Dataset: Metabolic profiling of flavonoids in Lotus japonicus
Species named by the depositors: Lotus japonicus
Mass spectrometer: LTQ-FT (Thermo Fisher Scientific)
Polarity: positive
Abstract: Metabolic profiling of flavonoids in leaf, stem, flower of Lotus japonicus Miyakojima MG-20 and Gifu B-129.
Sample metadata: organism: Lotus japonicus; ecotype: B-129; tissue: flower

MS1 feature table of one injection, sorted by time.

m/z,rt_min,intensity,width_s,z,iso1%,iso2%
271.187,28.51,1.6e5,2,-,-,-
611.160,28.52,7.6e5,9,1,31,5
609.269,28.54,1.4e5,3,-,-,-
1123.635,28.61,6.4e5,4,-,-,-
258.099,28.65,2.1e5,3,-,-,-
856.287,28.66,1.3e5,7,1,40,11
1123.643,28.69,5.3e5,3,-,-,-
260.114,28.70,2.0e5,3,-,-,-
810.414,28.72,1.3e5,356,2,89,-
757.200,28.74,3.0e5,5,-,-,-
1101.695,28.74,3.0e5,151,1,67,22
1118.722,28.74,1.9e5,109,1,67,30
376.038,28.74,1.2e5,24,-,-,-
1123.633,28.75,4.0e5,6,-,-,-
779.200,28.75,5.0e5,23,1,36,-
776.192,28.75,1.8e5,6,2,85,-
759.145,28.75,1.3e5,5,1,40,-
379.111,28.78,1.4e5,7,-,-,-
380.113,28.79,1.7e5,4,-,-,-
609.270,28.81,2.1e5,3,-,-,-
757.201,28.82,4.1e5,6,-,-,-
867.213,28.85,1.8e5,10,1,48,15
1124.738,28.86,4.3e5,3,-,-,-
779.177,28.93,2.5e5,4,-,-,-
433.113,28.97,1.9e5,12,1,24,-
757.218,28.99,7.3e6,12,1,37,10
378.610,28.99,7.8e5,10,2,29,-
378.606,28.99,3.8e5,10,2,59,-
758.205,28.99,2.9e5,6,-,-,-
252.405,28.99,1.8e5,10,3,23,-
252.408,28.99,1.7e5,10,3,40,-
595.166,29.00,1.9e5,10,-,-,-
1123.637,29.04,4.5e5,3,-,-,-
779.178,29.06,2.6e5,3,-,-,-
224.184,29.07,1.3e5,3,-,-,-
1125.642,29.07,1.2e5,4,-,-,-
779.182,29.10,2.1e5,3,-,-,-
271.186,29.15,2.3e5,3,-,-,-
271.188,29.17,2.5e5,3,-,-,-
609.271,29.18,1.4e5,3,-,-,-
1123.642,29.20,5.1e5,6,-,-,-
235.182,29.20,1.3e5,3,-,-,-
886.260,29.23,1.3e5,9,1,40,12
260.112,29.24,2.3e5,3,-,-,-
609.266,29.24,1.3e5,3,-,-,-
908.242,29.25,1.7e5,9,1,38,9
743.203,29.28,1.8e5,10,1,41,12
609.267,29.29,1.3e5,3,-,-,-
365.155,29.50,2.8e5,11,-,-,-
370.111,29.51,1.4e5,12,1,14,-
627.155,29.53,1.4e5,10,1,28,7
886.260,29.56,4.4e5,8,1,46,11
908.242,29.58,2.6e5,10,1,42,11
1123.636,29.59,4.1e5,2,-,-,-
908.216,29.59,1.7e5,5,1,7,-
908.190,29.60,1.7e5,7,-,-,-
609.270,29.62,2.2e5,4,-,-,-
1123.730,29.70,3.4e5,5,-,-,-
609.266,29.73,2.0e5,3,-,-,-
235.181,29.79,1.8e5,3,-,-,-
609.269,29.84,1.3e5,5,-,-,-
460.218,29.89,1.7e5,10,1,22,-
829.239,29.94,3.2e5,9,1,39,10
465.174,29.98,1.4e5,13,-,-,-
271.186,30.07,1.6e5,3,-,-,-
870.302,30.08,1.9e5,9,1,45,12
260.114,30.12,1.7e5,5,-,-,-
1123.642,30.15,6.1e5,7,-,-,-
1124.739,30.20,3.3e5,4,-,-,-
609.265,30.20,1.6e5,4,1,4,-
235.182,30.24,1.6e5,3,-,-,-
609.269,30.34,1.9e5,3,-,-,-
557.198,30.35,1.4e5,13,1,26,-
1123.649,30.35,5.7e5,3,-,-,-
843.255,30.38,1.8e5,9,1,38,11
1101.311,30.42,1.2e5,5,-,-,-
235.179,30.46,1.8e5,3,-,-,-
884.281,30.49,3.1e5,9,1,43,13
1123.611,30.53,3.8e5,5,-,-,-
609.272,30.54,1.7e5,3,-,-,-
1123.648,30.64,5.7e5,5,-,-,-
609.272,30.64,1.8e5,5,-,-,-
240.548,30.66,2.4e5,4,-,-,-
984.173,30.66,1.6e5,23,1,35,13
240.549,30.70,5.9e5,4,-,-,-
240.548,30.75,5.3e5,4,1,2,-
481.097,30.78,5.1e6,16,1,20,1
482.985,30.82,2.8e5,6,-,-,-
249.207,30.82,2.3e5,2,-,-,-
961.188,30.83,2.2e5,19,1,48,15
1123.610,30.84,2.6e5,4,-,-,-
271.188,30.84,1.5e5,3,-,-,-
983.170,30.87,4.0e5,23,-,-,-
727.208,30.95,3.6e5,8,1,33,8
503.070,30.96,1.4e5,4,-,-,-
1123.640,30.99,3.2e5,2,-,-,-
1124.623,31.04,1.9e5,3,-,-,-
1123.639,31.07,3.8e5,3,-,-,-
249.206,31.07,2.4e5,3,-,-,-
482.101,31.15,1.2e6,16,1,7,1
1123.644,31.18,1.3e5,4,-,-,-
481.097,31.20,5.8e6,16,-,-,-
240.549,31.20,7.2e5,15,-,-,-
1123.637,31.24,2.4e5,4,-,-,-
1123.645,31.38,4.5e5,3,-,-,-
611.160,31.38,1.8e6,10,1,28,5
305.581,31.38,1.6e5,10,2,25,-
1113.233,31.40,1.3e5,12,1,48,19
1124.728,31.43,1.8e5,3,-,-,-
1123.643,31.44,3.7e5,3,-,-,-
1123.638,31.57,5.4e5,3,-,-,-
1123.747,31.58,3.9e5,5,-,-,-
271.188,31.58,2.1e5,3,-,-,-
1123.609,31.66,3.4e5,4,-,-,-
633.143,31.70,1.4e5,21,-,-,-
611.160,31.74,4.2e6,13,1,30,5
305.581,31.74,4.1e5,12,2,26,-
305.578,31.74,1.8e5,13,2,60,-
1243.296,31.79,2.8e5,15,1,56,-
1221.314,31.79,2.1e5,14,1,61,-
1123.629,31.81,4.4e5,3,-,-,-
1125.634,31.85,1.3e5,3,-,-,-
1123.627,31.88,5.2e5,4,-,-,-
1123.629,31.94,4.5e5,3,-,-,-
260.111,31.94,1.5e5,3,-,-,-
235.179,32.00,1.4e5,6,-,-,-
235.182,32.08,1.2e5,3,-,-,-
609.271,32.11,1.6e5,3,1,41,-
1124.738,32.22,3.0e5,5,-,-,-
1123.641,32.24,5.2e5,5,-,-,-
260.114,32.30,1.9e5,3,-,-,-
271.186,32.32,2.2e5,3,-,-,-
609.270,32.32,1.7e5,4,-,-,-
609.272,32.42,1.5e5,6,-,-,-
1123.641,32.53,4.1e5,4,-,-,-
232.551,32.57,1.8e5,7,2,19,-
1124.618,32.58,2.8e5,3,-,-,-
465.103,32.59,2.2e6,10,1,21,1
951.180,32.59,3.6e5,14,1,51,14
487.085,32.70,1.9e5,16,-,-,-
271.189,32.72,2.1e5,2,-,-,-
451.087,32.80,5.2e5,10,1,22,2
1123.613,32.81,4.1e5,5,-,-,-
1123.632,32.88,4.2e5,4,-,-,-
235.181,32.89,1.7e5,3,-,-,-
627.155,32.90,1.4e5,10,-,-,-
1123.635,32.94,4.2e5,6,-,-,-
581.150,32.98,8.8e5,12,1,29,4
595.165,33.04,2.8e6,12,1,29,4
297.583,33.04,2.4e5,10,2,27,-
1123.642,33.05,4.9e5,3,-,-,-
1211.306,33.05,2.4e5,12,1,58,-
609.264,33.06,1.4e5,3,-,-,-
1123.605,33.08,4.0e5,3,-,-,-
617.148,33.08,1.3e5,18,1,35,-
1125.645,33.09,1.3e5,4,-,-,-
609.268,33.13,1.4e5,4,-,-,-
1123.645,33.16,5.4e5,5,-,-,-
260.112,33.39,1.9e5,4,-,-,-
235.180,33.39,1.4e5,3,-,-,-
260.114,33.45,1.2e5,3,-,-,-
271.187,33.47,1.7e5,2,-,-,-
232.551,33.51,1.3e5,3,2,17,-
249.206,33.55,2.7e5,3,-,-,-
1125.630,33.55,2.1e5,5,-,-,-
983.117,33.55,1.3e5,12,1,50,18
951.180,33.58,4.1e5,13,1,48,-
465.103,33.62,2.8e6,13,1,21,1
232.551,33.62,2.9e5,10,1,1,-
1123.635,33.62,6.0e5,3,-,-,-
487.085,33.66,1.8e5,16,-,-,-
1123.645,33.70,3.5e5,3,-,-,-
235.181,33.70,1.9e5,3,-,-,-
260.114,33.72,1.5e5,3,-,-,-
1081.243,33.72,1.2e5,6,1,53,20
1123.634,33.75,4.7e5,2,-,-,-
617.131,33.76,1.7e5,4,-,-,-
596.157,33.80,1.9e5,14,-,-,-
595.165,33.82,7.3e6,12,1,28,4
297.583,33.82,7.8e5,11,2,22,-
297.581,33.82,3.2e5,12,2,53,-
1123.641,33.86,3.4e5,3,-,-,-
1211.306,33.89,3.1e5,19,1,64,-
641.171,33.92,4.7e5,10,1,29,6
1123.642,33.93,4.7e5,3,-,-,-
1123.605,33.95,3.5e5,3,-,-,-
376.040,33.96,2.2e5,3,1,15,-
617.147,34.00,1.8e5,20,1,25,5
609.267,34.01,1.7e5,3,-,-,-
235.181,34.03,1.6e5,3,-,-,-
1123.636,34.07,5.9e5,4,-,-,-
1123.632,34.14,6.1e5,4,-,-,-
625.176,34.19,3.5e5,8,1,26,7
595.165,34.25,3.0e6,13,1,29,5
297.583,34.25,2.9e5,11,1,3,-
1189.323,34.25,2.4e5,12,1,62,22
297.581,34.25,1.2e5,11,1,7,-
1123.606,34.26,4.3e5,6,-,-,-
741.223,34.27,2.1e5,9,1,30,-
1211.306,34.27,1.6e5,14,-,-,-
449.108,34.27,1.4e5,12,-,-,-
1124.680,34.28,5.6e5,298,-,-,-
1123.635,34.31,4.7e5,4,-,-,-
1125.652,34.37,1.5e5,6,-,-,-
1123.636,34.38,3.8e5,3,-,-,-
609.272,34.38,1.2e5,3,-,-,-
1123.646,34.48,5.3e5,5,-,-,-
481.097,34.52,2.9e5,10,1,25,-
565.155,34.64,1.1e6,10,1,30,4
249.208,34.65,3.2e5,3,-,-,-
1151.284,34.66,1.3e5,9,1,64,22
1123.635,34.67,4.4e5,5,-,-,-
260.115,34.70,1.8e5,3,-,-,-
1123.646,34.73,5.7e5,3,-,-,-
609.269,34.78,1.3e5,3,1,4,-
1123.635,34.82,3.6e5,4,-,-,-
609.266,34.89,1.7e5,5,-,-,-
1123.636,34.93,5.8e5,3,-,-,-
611.160,34.94,4.1e5,10,1,31,6
633.143,34.95,1.2e5,11,1,24,-
1123.643,35.04,3.6e5,2,-,-,-
741.223,35.08,2.5e5,10,1,38,11
378.035,35.14,1.5e5,13,-,-,-
1123.645,35.17,3.4e5,3,-,-,-
609.290,35.18,1.6e5,4,-,-,-
297.097,35.20,1.3e5,12,1,13,-
810.916,35.33,1.3e5,135,-,-,-
224.183,35.37,1.8e5,4,-,-,-
271.190,35.37,1.8e5,3,-,-,-
610.284,35.39,1.2e5,92,-,-,-
599.197,35.47,7.3e5,10,1,30,5
503.191,35.55,2.6e5,10,1,26,4
681.166,35.56,1.9e5,10,1,35,9
538.228,35.58,1.7e5,11,1,24,-
1123.634,35.62,5.1e5,3,-,-,-
1123.637,35.76,6.3e5,4,-,-,-
609.268,35.81,1.6e5,3,-,-,-
1123.639,35.89,7.2e5,5,-,-,-
235.181,35.89,2.1e5,3,-,-,-
827.260,35.89,1.2e5,11,1,44,10
1123.635,36.14,4.3e5,4,-,-,-
609.261,36.17,1.9e5,3,-,-,-
1125.647,36.17,1.7e5,5,-,-,-
609.269,36.29,2.5e5,4,-,-,-
1123.634,36.35,6.5e5,4,-,-,-
810.414,36.39,1.4e5,137,-,-,-
1123.639,36.50,5.7e5,7,-,-,-
609.263,36.50,1.9e5,3,-,-,-
1011.201,36.52,1.4e5,6,1,54,20
495.113,36.55,1.1e6,11,1,24,-
495.105,36.55,1.4e5,9,-,-,-
1123.638,36.56,3.3e5,3,-,-,-
579.171,36.67,6.6e6,15,1,28,4
289.585,36.67,7.2e5,13,2,22,-
725.229,36.67,4.0e5,12,1,37,7
289.583,36.67,3.2e5,13,2,49,-
433.113,36.67,2.2e5,15,-,-,-
1157.334,36.69,1.2e5,15,-,-,-
1179.316,36.72,1.8e5,15,1,59,22
1095.259,36.80,1.2e5,9,1,51,21
1123.644,36.84,5.6e5,3,-,-,-
247.557,36.84,2.1e5,6,2,19,-
495.113,36.87,2.4e6,13,1,22,-
1011.201,36.89,3.6e5,11,1,47,17
517.095,36.91,1.8e5,12,1,23,-
609.185,37.04,1.6e5,3,-,-,-
1123.639,37.05,5.3e5,9,-,-,-
207.160,37.10,1.2e5,3,-,-,-
1123.631,37.18,4.8e5,3,-,-,-
609.269,37.21,2.1e5,3,-,-,-
1123.645,37.30,6.0e5,7,-,-,-
1124.730,37.32,3.5e5,4,-,-,-
609.272,37.32,1.9e5,3,-,-,-
756.271,37.36,2.0e5,7,1,39,9
721.234,37.39,2.8e5,9,1,39,-
235.180,37.41,2.2e5,3,-,-,-
1123.644,37.44,3.2e5,2,-,-,-
232.551,37.45,3.0e5,6,-,-,-
232.551,37.51,5.0e5,6,1,1,-
1123.634,37.55,2.8e5,3,-,-,-
487.085,37.57,1.2e5,41,-,-,-
1123.630,37.61,4.8e5,3,-,-,-
609.269,37.61,1.8e5,3,-,-,-
841.276,37.66,2.0e5,18,1,43,11
232.551,37.70,5.6e5,6,2,14,-
1123.634,37.72,1.7e5,3,-,-,-
465.103,37.73,4.8e6,30,1,20,1
1123.634,37.80,2.7e5,4,-,-,-
951.180,37.90,3.8e5,37,1,47,-
1123.639,37.94,5.0e5,3,-,-,-
1123.641,38.05,4.2e5,2,-,-,-
235.182,38.12,1.6e5,3,-,-,-
1123.644,38.14,5.3e5,4,-,-,-
235.183,38.20,2.2e5,3,-,-,-
1124.748,38.36,4.2e5,3,-,-,-
207.157,38.39,1.5e5,5,-,-,-
609.267,38.41,1.4e5,3,-,-,-
1123.634,38.47,6.5e5,6,-,-,-
609.272,38.47,2.1e5,3,-,-,-
378.034,38.50,1.5e5,4,-,-,-
1123.631,38.53,3.9e5,3,-,-,-
479.118,38.62,8.3e5,11,1,23,3
979.211,38.62,2.6e5,10,1,50,15
1123.638,38.69,5.5e5,3,-,-,-
609.271,38.69,1.5e5,3,-,-,-
1123.644,38.73,4.7e5,3,-,-,-
667.297,38.76,5.3e5,9,1,36,8
1123.643,38.80,5.1e5,4,-,-,-
589.192,38.85,5.4e5,11,1,32,5
624.229,38.85,4.3e5,12,1,32,5
629.185,38.85,2.0e5,11,1,35,-
1123.633,38.86,3.2e5,3,-,-,-
1124.730,38.86,2.8e5,4,-,-,-
624.046,38.92,3.1e5,3,-,-,-
1123.639,38.92,3.0e5,3,-,-,-
926.274,38.93,1.2e5,13,1,43,14
378.036,38.94,1.9e5,5,-,-,-
1123.635,38.97,2.5e5,3,-,-,-
1123.636,39.03,5.3e5,3,-,-,-
609.213,39.12,1.6e5,3,-,-,-
465.103,39.16,6.7e5,14,1,24,-
667.297,39.22,2.6e5,11,1,33,6
609.306,39.26,2.0e5,3,-,-,-
1123.638,39.34,4.5e5,3,-,-,-
1123.726,39.40,3.5e5,3,-,-,-
235.181,39.40,1.8e5,3,-,-,-
501.100,39.43,1.3e5,11,1,27,-
979.211,39.46,2.9e5,8,1,54,18
479.118,39.47,1.2e6,10,1,25,2
235.181,39.51,1.5e5,3,-,-,-
1123.637,39.53,6.2e5,3,-,-,-
949.201,39.53,1.4e5,7,1,46,13
1123.728,39.54,3.0e5,4,-,-,-
224.554,39.61,1.6e5,6,-,-,-
235.182,39.62,1.7e5,3,-,-,-
1123.631,39.64,3.3e5,3,-,-,-
449.108,39.64,2.1e6,12,1,21,2
919.190,39.64,5.8e5,13,1,43,15
471.090,39.64,1.3e5,20,-,-,-
1123.638,39.68,4.0e5,3,-,-,-
235.180,39.71,2.1e5,3,-,-,-
471.084,39.76,1.8e5,4,-,-,-
1123.648,39.82,5.4e5,3,-,-,-
609.259,39.84,2.4e5,4,-,-,-
1123.638,40.01,3.7e5,4,-,-,-
435.092,40.05,1.7e6,14,1,21,2
891.159,40.05,4.0e5,15,1,42,14
217.546,40.05,1.6e5,11,2,16,-
1123.739,40.06,4.0e5,3,-,-,-
1123.631,40.14,5.3e5,3,-,-,-
376.038,40.20,1.5e5,18,-,-,-
1123.639,40.23,5.9e5,5,-,-,-
271.188,40.29,2.3e5,3,-,-,-
609.269,40.31,1.6e5,3,-,-,-
249.203,40.35,2.5e5,4,-,-,-
224.553,40.38,1.7e5,7,2,14,-
919.190,40.41,5.2e5,17,-,-,-
1123.642,40.42,4.7e5,4,-,-,-
378.034,40.42,1.8e5,3,-,-,-
224.554,40.44,2.9e5,7,2,16,-
449.108,40.45,2.8e6,14,1,21,2
1124.652,40.51,3.8e5,6,-,-,-
920.194,40.51,2.6e5,17,-,-,-
471.090,40.53,1.2e5,21,-,-,-
1125.644,40.54,1.5e5,5,-,-,-
1123.633,40.59,4.1e5,3,-,-,-
1123.634,40.71,5.1e5,3,-,-,-
609.271,40.71,1.6e5,3,-,-,-
1123.632,40.79,6.8e5,3,-,-,-
609.271,40.82,1.8e5,3,-,-,-
609.266,40.90,1.8e5,3,-,-,-
376.039,40.98,2.0e5,3,-,-,-
449.108,40.98,1.7e6,14,1,21,2
224.554,40.98,1.6e5,13,2,18,-
919.190,41.00,2.0e5,13,1,47,14
1123.646,41.02,5.9e5,3,-,-,-
1125.646,41.04,1.3e5,5,-,-,-
1123.645,41.10,5.1e5,5,-,-,-
609.268,41.16,2.6e5,5,-,-,-
1124.741,41.26,4.2e5,5,-,-,-
609.270,41.40,2.6e5,4,1,41,-
271.190,41.45,2.0e5,3,-,-,-
1123.636,41.54,5.9e5,6,-,-,-
1123.648,41.84,5.6e5,5,-,-,-
235.182,41.87,1.9e5,3,-,-,-
609.271,41.90,1.7e5,3,-,-,-
1123.636,41.96,6.3e5,3,-,-,-
609.270,42.07,2.3e5,3,-,-,-
609.272,42.20,1.6e5,3,-,-,-
271.186,42.21,2.6e5,4,-,-,-
1123.642,42.23,5.6e5,4,-,-,-
271.187,42.32,2.9e5,3,-,-,-
859.169,42.34,1.2e5,11,1,46,12
419.097,42.36,3.8e5,12,1,21,2
1123.641,42.39,7.4e5,3,-,-,-
1124.731,42.40,4.0e5,4,-,-,-
271.188,42.40,2.6e5,3,-,-,-
271.189,42.45,2.3e5,2,-,-,-
235.178,42.48,1.8e5,3,-,-,-
609.270,42.48,1.5e5,5,-,-,-
